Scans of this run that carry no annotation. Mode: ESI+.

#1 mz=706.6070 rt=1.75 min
<mz_values>184.081 185.083 186.084</mz_values>
<intensity_values>100 6 3</intensity_values>

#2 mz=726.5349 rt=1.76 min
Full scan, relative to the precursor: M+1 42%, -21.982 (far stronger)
<mz_values>86.099 146.987 184.081 521.479 543.461 577.528 667.457 718.573 726.541</mz_values>
<intensity_values>3 4 40 2 6 1 19 60 100</intensity_values>

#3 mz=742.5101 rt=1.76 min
<mz_values>86.099 146.984 162.964 183.911 184.079 185.060 188.911 196.075 217.021 217.255 229.001 319.273 450.313 476.329 480.318 547.509 549.516 559.487 579.509 599.710 601.546 683.436 690.541 726.529 728.542 730.569 732.588 742.515</mz_values>
<intensity_values>5 2 5 1 74 1 1 1 1 1 2 2 3 2 2 2 21 3 2 2 69 28 17 2 2 3 4 100</intensity_values>

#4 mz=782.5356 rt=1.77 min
<mz_values>86.100 104.110 125.001 146.985 184.077 185.087 186.086 262.061 434.033 475.884 546.989 581.845 599.507 611.482 623.517 641.557 723.517 730.565 758.604 764.585 776.605 780.185</mz_values>
<intensity_values>2 1 2 2 100 2 1 12 1 1 1 1 1 1 1 3 3 1 1 2 8 2</intensity_values>

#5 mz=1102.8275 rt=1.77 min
<mz_values>182.220 184.079 185.081 190.875 202.081 206.058 207.796 213.238 214.918 235.210 240.758 243.257 244.787 338.092 355.264 451.142 456.312 460.253 477.013 525.408 533.882 670.666 677.457 679.492 683.715 723.536 782.604 1102.825</mz_values>
<intensity_values>4 23 8 8 4 4 4 4 4 4 4 4 4 4 4 4 4 4 4 4 4 4 4 4 4 8 100 35</intensity_values>

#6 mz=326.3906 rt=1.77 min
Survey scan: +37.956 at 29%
<mz_values>49.954 57.070 58.066 71.088 78.987 90.909 98.986 123.073 127.041 165.869 186.224 186.871 205.789 214.898 215.176 218.240 218.826 220.866 221.169 222.001 222.785 223.226 225.162 225.776 226.023 228.991 229.276 230.194</mz_values>
<intensity_values>25 25 25 50 25 25 100 25 25 25 50 25 25 21 21 21 21 21 21 21 21 21 21 21 21 21 21 21</intensity_values>

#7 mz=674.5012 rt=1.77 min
<mz_values>171.207 184.079 188.187 252.041 285.783 310.911 326.391 356.099 405.110 409.660 421.792 426.454 426.724 428.180 430.093 468.162 469.178 470.147 470.845 472.664 474.922 477.907 480.466 481.314 482.866 533.479 654.036 674.501</mz_values>
<intensity_values>5 100 5 5 5 5 19 5 4 5 5 4 5 4 4 4 4 4 4 4 4 4 4 4 4 9 5 19</intensity_values>

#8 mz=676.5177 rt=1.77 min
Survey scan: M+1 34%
<mz_values>86.100 104.109 125.000 184.081 535.490 676.517</mz_values>
<intensity_values>1 1 1 100 1 36</intensity_values>

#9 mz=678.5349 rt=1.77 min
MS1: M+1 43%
<mz_values>184.081 678.536</mz_values>
<intensity_values>100 39</intensity_values>

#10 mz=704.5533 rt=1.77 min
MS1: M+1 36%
<mz_values>184.081 704.553</mz_values>
<intensity_values>100 66</intensity_values>

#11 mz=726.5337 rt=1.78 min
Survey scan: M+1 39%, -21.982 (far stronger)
<mz_values>86.100 146.985 184.081 543.458 667.457 704.553 726.533</mz_values>
<intensity_values>1 1 68 3 7 100 39</intensity_values>

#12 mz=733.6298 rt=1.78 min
<mz_values>86.099 184.081 185.083</mz_values>
<intensity_values>1 100 10</intensity_values>

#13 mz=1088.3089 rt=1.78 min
<mz_values>184.081 185.083 733.588</mz_values>
<intensity_values>32 4 100</intensity_values>

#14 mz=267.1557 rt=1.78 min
<mz_values>51.999 56.915 81.049 95.094 98.987 101.064 107.062 109.108 110.068 111.048 112.050 118.093 121.124 122.076 123.081 124.088 125.056 139.106 149.070 151.087 167.103 192.120 204.111 209.144 237.146 239.156 249.147 267.156</mz_values>
<intensity_values>4 4 71 4 32 11 4 4 4 4 4 7 4 100 26 36 4 11 7 7 11 11 7 34 33 42 7 14</intensity_values>

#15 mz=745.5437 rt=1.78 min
<mz_values>86.099 184.077 185.083 239.156 603.543 604.569 686.445 727.530</mz_values>
<intensity_values>1 100 15 1 2 14 3 1</intensity_values>

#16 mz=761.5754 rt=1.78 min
<mz_values>125.004 184.079 185.085 186.082 729.552 745.589</mz_values>
<intensity_values>2 100 14 3 1 5</intensity_values>

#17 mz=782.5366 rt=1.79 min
<mz_values>86.097 184.079 185.081 186.084 262.061 641.539 723.517 761.611 780.188</mz_values>
<intensity_values>2 100 4 1 13 2 4 11 1</intensity_values>

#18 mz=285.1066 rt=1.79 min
<mz_values>74.035 113.013 123.092 125.034 136.065 137.072 152.068 156.056 157.079 159.094 160.195 164.078 168.040 170.078 171.097 172.076 177.002 180.038 185.098 186.111 188.099 189.031 196.098 212.091 214.103 242.101 268.101 285.108</mz_values>
<intensity_values>14 7 7 7 7 7 7 7 7 7 7 7 7 7 28 7 7 7 7 21 7 7 14 14 93 68 21 100</intensity_values>

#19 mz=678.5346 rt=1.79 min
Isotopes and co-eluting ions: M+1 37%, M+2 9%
<mz_values>86.099 184.081 678.536</mz_values>
<intensity_values>1 100 42</intensity_values>

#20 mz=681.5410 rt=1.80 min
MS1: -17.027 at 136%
<mz_values>184.081 185.081 186.079 468.330 678.536 681.538</mz_values>
<intensity_values>100 11 5 1 74 12</intensity_values>

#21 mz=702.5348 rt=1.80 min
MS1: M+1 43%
<mz_values>86.100 184.081 561.514 702.540</mz_values>
<intensity_values>2 100 2 60</intensity_values>

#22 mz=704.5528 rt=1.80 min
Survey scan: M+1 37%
<mz_values>184.081 704.553</mz_values>
<intensity_values>100 70</intensity_values>

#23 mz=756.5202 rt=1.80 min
<mz_values>86.097 184.081 704.553</mz_values>
<intensity_values>1 77 100</intensity_values>

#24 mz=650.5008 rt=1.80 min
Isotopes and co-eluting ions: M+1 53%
<mz_values>86.100 184.081 650.501</mz_values>
<intensity_values>2 100 29</intensity_values>

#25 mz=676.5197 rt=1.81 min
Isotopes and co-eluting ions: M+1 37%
<mz_values>86.100 184.081 535.497 676.521</mz_values>
<intensity_values>2 100 1 33</intensity_values>

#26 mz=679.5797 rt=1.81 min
<mz_values>86.099 184.081 185.083</mz_values>
<intensity_values>1 100 12</intensity_values>

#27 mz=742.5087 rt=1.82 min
<mz_values>86.098 146.980 162.964 184.080 476.332 514.238 521.469 537.512 559.427 599.527 600.515 601.539 682.484 683.439 704.564 724.527 726.544 730.592 732.606 740.222 742.511</mz_values>
<intensity_values>4 1 5 25 1 1 1 1 2 1 1 39 1 34 1 1 1 1 1 1 100</intensity_values>

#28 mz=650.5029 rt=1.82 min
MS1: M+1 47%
<mz_values>86.095 104.110 125.004 166.069 184.080 450.325 509.478 650.508</mz_values>
<intensity_values>2 2 2 2 100 2 3 26</intensity_values>

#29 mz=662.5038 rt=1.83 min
<mz_values>121.104 151.155 184.075 211.220 237.232 280.274 311.268 350.841 426.280 519.862 520.465 521.479 644.454 650.522 662.499</mz_values>
<intensity_values>2 2 29 2 2 2 2 2 2 2 2 100 2 6 6</intensity_values>

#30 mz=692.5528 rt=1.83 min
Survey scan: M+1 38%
<mz_values>86.098 184.080 692.552</mz_values>
<intensity_values>1 100 50</intensity_values>

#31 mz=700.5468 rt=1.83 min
<mz_values>86.098 146.984 184.080 495.463 517.443 559.507 641.446 692.559 698.355</mz_values>
<intensity_values>9 18 100 8 23 3 72 87 2</intensity_values>

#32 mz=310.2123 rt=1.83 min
<mz_values>43.019 57.069 59.051 99.048 101.063 102.095 120.045 123.081 125.095 127.081 133.096 134.064 136.071 138.098 149.100 152.079 162.057 168.071 180.070 194.119 198.087 208.144 209.121 236.144 254.152 264.201 292.204 310.210</mz_values>
<intensity_values>18 18 12 12 36 12 12 12 6 12 6 6 6 12 12 24 12 12 100 18 30 24 12 24 30 12 18 58</intensity_values>

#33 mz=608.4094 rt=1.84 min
<mz_values>45.037 48.028 82.988 87.045 89.061 119.056 124.999 131.075 133.088 149.961 175.105 177.113 184.084 185.104 194.055 198.083 206.104 211.248 221.148 223.158 227.207 227.771 254.145 265.180 272.227 459.288 591.385 608.413</mz_values>
<intensity_values>16 16 16 31 62 31 16 16 78 16 16 47 47 16 16 16 16 16 16 16 16 16 31 47 16 31 100 62</intensity_values>

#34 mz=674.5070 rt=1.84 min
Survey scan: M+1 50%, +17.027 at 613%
<mz_values>45.022 60.063 73.042 86.096 104.112 115.134 125.018 137.887 179.041 184.076 184.970 265.166 279.333 288.893 301.746 311.277 331.944 361.102 364.220 387.239 388.224 405.964 407.946 420.254 424.207 533.472 658.327 674.500</mz_values>
<intensity_values>1 1 1 3 1 1 1 1 1 100 1 1 1 1 1 1 1 1 1 1 1 1 1 1 1 19 3 35</intensity_values>

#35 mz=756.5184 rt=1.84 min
<mz_values>86.102 184.080 262.058 549.509 690.533 697.497</mz_values>
<intensity_values>1 100 4 3 6 2</intensity_values>

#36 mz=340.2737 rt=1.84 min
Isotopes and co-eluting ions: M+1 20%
<mz_values>43.013 55.052 57.074 67.054 69.065 70.064 93.048 95.086 96.082 114.094 136.060 209.174 210.195 223.102 223.749 224.003 224.153 225.926 226.194 226.981 227.180 227.737 227.933 228.166 276.795 322.265 329.661 340.271</mz_values>
<intensity_values>13 13 13 13 13 13 13 13 26 39 13 64 13 13 26 13 13 13 26 13 64 13 13 13 13 64 13 100</intensity_values>

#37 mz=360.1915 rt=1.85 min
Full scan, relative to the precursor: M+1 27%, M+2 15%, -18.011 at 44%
<mz_values>60.045 67.054 91.053 108.076 114.094 119.089 130.052 139.053 156.079 163.157 177.093 183.081 199.122 211.148 227.180 239.225 254.122 268.320 277.703 288.144 289.123 297.222 298.119 300.171 306.154 322.260 340.286 342.254</mz_values>
<intensity_values>25 25 100 25 25 25 25 25 25 50 25 25 25 25 25 50 25 25 25 25 50 25 25 50 25 75 25 25</intensity_values>

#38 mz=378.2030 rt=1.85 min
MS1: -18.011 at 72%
<mz_values>56.049 74.061 84.044 86.108 89.057 116.074 126.051 130.094 134.083 135.085 139.089 141.054 144.066 157.076 167.083 169.049 173.098 179.115 181.108 183.086 185.102 199.111 217.128 235.137 240.143 282.154 300.171 342.171</mz_values>
<intensity_values>5 100 10 5 5 21 5 5 26 10 10 5 10 5 5 5 10 5 5 16 5 26 26 10 10 16 26 16</intensity_values>

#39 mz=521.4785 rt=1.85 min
<mz_values>45.035 74.059 87.049 89.064 90.070 95.089 133.088 134.088 158.148 165.172 171.120 174.941 177.123 178.125 188.108 193.032 208.808 217.143 222.156 233.098 237.225 265.166 300.168 310.200 336.388 367.335 381.988 504.339</mz_values>
<intensity_values>20 20 20 40 20 40 100 40 20 20 20 20 40 20 20 20 20 20 40 20 40 20 20 20 40 40 40 40</intensity_values>

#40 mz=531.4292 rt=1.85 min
<mz_values>97.104 105.003 111.021 169.097 193.876 227.138 268.836 342.319 345.227 351.773 351.955 352.118 354.332 356.287 359.259 361.011 362.141 363.161 366.065 373.401 376.084 376.234 376.738 377.287 378.721 454.162 477.316 521.539</mz_values>
<intensity_values>25 100 25 25 25 25 25 21 21 21 25 21 21 21 21 25 21 21 21 21 21 21 21 21 21 25 25 25</intensity_values>

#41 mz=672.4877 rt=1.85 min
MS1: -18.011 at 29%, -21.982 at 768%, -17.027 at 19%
<mz_values>133.060 184.076 250.978 385.040 385.217 389.293 390.403 397.900 400.672 402.060 402.308 403.795 404.001 405.763 413.205 413.317 414.901 415.262 417.194 420.035 427.179 441.661 456.558 524.634 531.409 547.919 613.408 635.324</mz_values>
<intensity_values>25 100 25 21 21 25 25 21 21 21 21 21 21 21 21 21 21 21 21 21 21 25 21 25 25 25 25 25</intensity_values>

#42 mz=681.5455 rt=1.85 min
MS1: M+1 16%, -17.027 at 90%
<mz_values>86.098 87.103 125.001 184.080 185.079 186.084 187.088 194.915 211.240 390.873 394.954 400.017 402.102 470.353 470.655 485.772 489.291 489.419 494.006 552.346 559.516 603.850 613.405 613.924 664.478 672.472 679.429 681.544</mz_values>
<intensity_values>3 2 3 100 55 49 7 2 2 1 2 1 1 2 1 1 1 2 1 2 2 2 2 2 3 2 2 81</intensity_values>

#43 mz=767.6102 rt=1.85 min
<mz_values>86.102 128.856 184.080 185.090 186.084 187.082 221.143 258.853 328.967 339.302 340.289 450.318 451.309 512.241 536.938 608.458 625.539 626.548 629.443 664.464 681.317 681.548 705.526 708.422 709.294 712.513 726.521 758.545</mz_values>
<intensity_values>5 5 27 11 11 5 5 5 5 5 5 5 5 11 5 5 11 100 5 5 5 75 5 5 5 5 5 5</intensity_values>

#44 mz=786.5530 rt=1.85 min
<mz_values>86.100 184.080 185.088 626.548 645.570 767.571 768.545</mz_values>
<intensity_values>1 100 1 2 1 1 1</intensity_values>

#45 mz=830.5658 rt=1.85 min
<mz_values>92.909 160.802 168.071 184.082 185.083 249.266 349.027 407.665 449.832 450.309 470.808 498.502 502.356 520.359 535.073 575.516 590.367 645.581 701.515 704.518 706.557 726.505 728.029 732.568 745.546 771.540 786.642 812.560</mz_values>
<intensity_values>1 1 3 31 4 1 1 1 1 1 1 1 1 1 1 1 1 1 1 1 1 1 1 1 1 4 100 4</intensity_values>

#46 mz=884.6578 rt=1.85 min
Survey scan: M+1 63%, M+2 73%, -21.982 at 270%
<mz_values>86.098 184.084 191.152 283.090 385.275 534.235 535.473 537.518 549.473 628.907 633.334 635.249 636.585 638.970 640.470 641.969 646.820 648.444 649.941 651.464 656.413 727.597 758.565 788.172 799.509 825.567 838.637 866.623</mz_values>
<intensity_values>25 75 25 50 25 21 21 21 25 21 21 21 21 21 21 21 21 21 21 21 25 25 25 25 25 25 100 25</intensity_values>

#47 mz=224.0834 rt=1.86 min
<mz_values>45.034 48.035 52.959 57.073 58.994 61.050 64.934 73.984 77.001 80.988 91.058 92.054 93.047 103.059 120.084 128.979 133.080 134.030 135.032 136.022 137.052 140.838 148.817 149.028 150.035 164.076 168.005 208.053</mz_values>
<intensity_values>21 21 21 21 25 21 21 25 25 25 50 25 25 25 75 21 25 21 100 21 21 25 21 21 21 25 50 25</intensity_values>

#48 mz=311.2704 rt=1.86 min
<mz_values>41.039 43.055 55.058 57.071 67.059 69.076 73.064 79.056 81.074 83.091 85.050 95.089 97.068 100.071 107.091 111.117 121.111 123.116 125.062 135.119 136.063 149.135 152.063 163.154 167.112 180.068 181.072 198.073</mz_values>
<intensity_values>67 33 100 100 67 100 33 67 67 67 33 100 33 33 33 67 67 33 33 33 67 33 33 67 33 67 67 33</intensity_values>

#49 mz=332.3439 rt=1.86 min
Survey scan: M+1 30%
<mz_values>41.039 41.977 51.037 57.074 58.068 91.058 122.085 135.120 169.089 207.039 209.109 212.984 214.117 215.796 217.982 218.084 221.168 224.032 225.144 226.852 230.132 231.143 234.030 239.825 240.276 284.311 297.077 332.340</mz_values>
<intensity_values>4 3 3 3 26 100 4 4 4 8 4 3 3 3 3 3 3 3 4 3 3 3 3 3 64 4 4 75</intensity_values>

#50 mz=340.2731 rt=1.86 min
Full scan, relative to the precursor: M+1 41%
<mz_values>55.055 83.088 91.054 95.093 96.083 97.082 113.108 114.094 122.108 136.065 208.191 209.167 215.227 216.904 223.106 225.923 226.202 227.184 229.086 239.097 240.276 240.775 242.775 242.913 243.143 245.016 322.265 332.351</mz_values>
<intensity_values>9 9 19 9 37 9 37 37 19 19 9 98 8 8 9 8 19 57 8 8 19 8 8 8 8 8 100 37</intensity_values>

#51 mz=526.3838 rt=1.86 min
<mz_values>45.035 89.061 136.063 159.104 187.097 188.077 205.096 227.188 316.828 321.340 322.267 322.734 323.239 324.064 326.080 326.964 327.201 328.200 332.333 337.296 340.268 351.651 353.264 354.308 355.128 361.091 385.283 453.114</mz_values>
<intensity_values>20 60 40 20 20 100 80 20 17 17 40 17 17 17 17 17 20 17 17 40 40 17 17 20 17 17 20 20</intensity_values>

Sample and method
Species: Homo sapiens
MS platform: ABI Sciex 6600 TripleTOF
Genotype: YEATS4 knockdown
Strain: MCF-7
Material: breast cancer cells
Sample: chromatography: Reversed phase; ACQUITY UPLC BEH Amide (100 x 2.1mm,1.7um); sample source: MCF-7 cell
Project: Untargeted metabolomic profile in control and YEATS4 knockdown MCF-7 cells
